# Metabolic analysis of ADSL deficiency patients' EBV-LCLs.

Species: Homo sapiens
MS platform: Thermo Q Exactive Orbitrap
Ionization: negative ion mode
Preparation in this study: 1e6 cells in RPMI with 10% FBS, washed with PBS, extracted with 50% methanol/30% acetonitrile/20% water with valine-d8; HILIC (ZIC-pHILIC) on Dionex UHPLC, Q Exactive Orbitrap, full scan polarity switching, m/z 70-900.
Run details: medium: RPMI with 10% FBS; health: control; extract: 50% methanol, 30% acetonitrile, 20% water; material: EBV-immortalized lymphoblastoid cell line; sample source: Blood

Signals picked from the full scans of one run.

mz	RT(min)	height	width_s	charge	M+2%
305.176	2.53	8.7e4	9	-	-
258.783	2.53	8.3e4	11	-	-
328.156	2.53	8.3e4	9	-	-
108.022	2.53	8.0e4	60	-	-
198.865	2.53	7.8e4	13	-	-
351.145	2.53	7.3e4	11	-	-
335.151	2.53	7.2e4	13	-	-
139.976	2.53	6.7e4	16	-	-
267.160	2.53	6.5e4	9	-	-
167.035	2.53	5.9e4	33	-	-
248.080	2.55	6.3e5	6	-	-
241.073	2.55	6.0e5	5	-	-
556.326	2.55	5.9e5	4	-	-
436.284	2.55	4.6e5	5	-	-
171.066	2.55	4.5e5	9	-	-
213.077	2.55	4.5e5	9	-	-
464.315	2.55	3.6e5	6	-	-
125.900	2.55	3.5e5	16	-	-
584.358	2.55	3.2e5	5	-	-
223.109	2.55	2.9e5	5	-	-
260.129	2.55	2.8e5	6	-	-
194.869	2.55	2.7e5	27	-	-
159.066	2.55	2.6e5	13	-	-
478.295	2.55	2.4e5	4	-	-
269.103	2.55	2.0e5	9	-	-
165.056	2.55	2.0e5	5	-	-
199.098	2.55	2.0e5	7	-	-
131.071	2.55	1.9e5	28	-	-
110.025	2.55	1.7e5	21	-	-
229.108	2.55	1.7e5	9	-	-
183.066	2.55	1.7e5	6	-	-
211.061	2.55	1.6e5	9	-	-
271.119	2.55	1.6e5	6	-	-
297.135	2.55	1.5e5	6	-	-
397.199	2.55	1.5e5	6	-	-
197.082	2.55	1.4e5	10	-	-
193.050	2.55	1.4e5	7	-	-
211.098	2.55	1.4e5	7	-	-
283.119	2.55	1.3e5	9	-	-
253.108	2.55	1.2e5	10	-	-
300.120	2.55	1.2e5	9	-	-
255.124	2.55	1.2e5	6	-	-
167.071	2.55	1.1e5	7	-	-
281.140	2.55	1.1e5	10	-	-
141.056	2.55	1.1e5	30	-	-
261.134	2.55	1.0e5	6	-	-
225.077	2.55	1.0e5	13	-	-
223.798	2.55	1.0e5	10	-	-
279.124	2.55	9.8e4	11	-	-
283.155	2.55	9.7e4	14	-	-
309.135	2.55	9.6e4	7	-	-
209.082	2.55	9.2e4	10	-	-
254.104	2.55	9.2e4	13	-	-
349.166	2.55	9.1e4	6	-	-
238.122	2.55	8.5e4	9	-	-
347.150	2.55	8.5e4	10	-	-
227.129	2.55	8.2e4	14	-	-
193.087	2.55	8.1e4	15	-	-
139.076	2.55	7.8e4	10	-	-
265.108	2.55	7.5e4	9	-	-
266.741	2.55	7.4e4	40	-	-
309.171	2.55	7.2e4	11	-	-
323.150	2.55	6.7e4	10	-	-
117.056	2.57	6.0e5	5	-	-
143.071	2.57	5.7e5	19	-	-
208.065	2.57	5.4e5	4	-	-
187.061	2.57	4.7e5	5	-	-
199.061	2.57	4.4e5	5	-	-
231.087	2.57	4.4e5	5	-	-
156.067	2.57	4.3e5	8	-	-
143.035	2.57	4.3e5	6	-	-
599.321	2.57	4.2e5	5	-	-
127.040	2.57	4.2e5	6	-	-
123.056	2.57	4.1e5	5	-	-
215.093	2.57	3.6e5	5	-	-
188.093	2.57	3.4e5	9	-	-
145.051	2.57	3.4e5	6	-	-
201.077	2.57	3.3e5	7	-	-
245.103	2.57	3.3e5	6	-	-
158.082	2.57	3.1e5	5	-	-
99.045	2.57	3.1e5	10	-	-
170.082	2.57	3.0e5	6	-	-
132.868	2.57	2.9e5	13	-	-
220.065	2.57	2.9e5	7	-	-
185.045	2.57	2.8e5	5	-	-
217.072	2.57	2.7e5	5	-	-
146.908	2.57	2.6e5	4	-	-
203.056	2.57	2.4e5	5	-	-
226.109	2.57	2.4e5	5	-	-
99.009	2.57	2.2e5	6	-	-
247.119	2.57	2.1e5	5	-	-
113.061	2.57	2.0e5	11	-	-
133.087	2.57	1.9e5	7	-	-
144.045	2.57	1.9e5	7	-	-
147.066	2.57	1.9e5	4	-	-
155.035	2.57	1.9e5	5	-	-
229.072	2.57	1.9e5	8	-	-
243.087	2.57	1.8e5	7	-	-
131.035	2.57	1.8e5	14	-	-
233.103	2.57	1.8e5	6	-	-
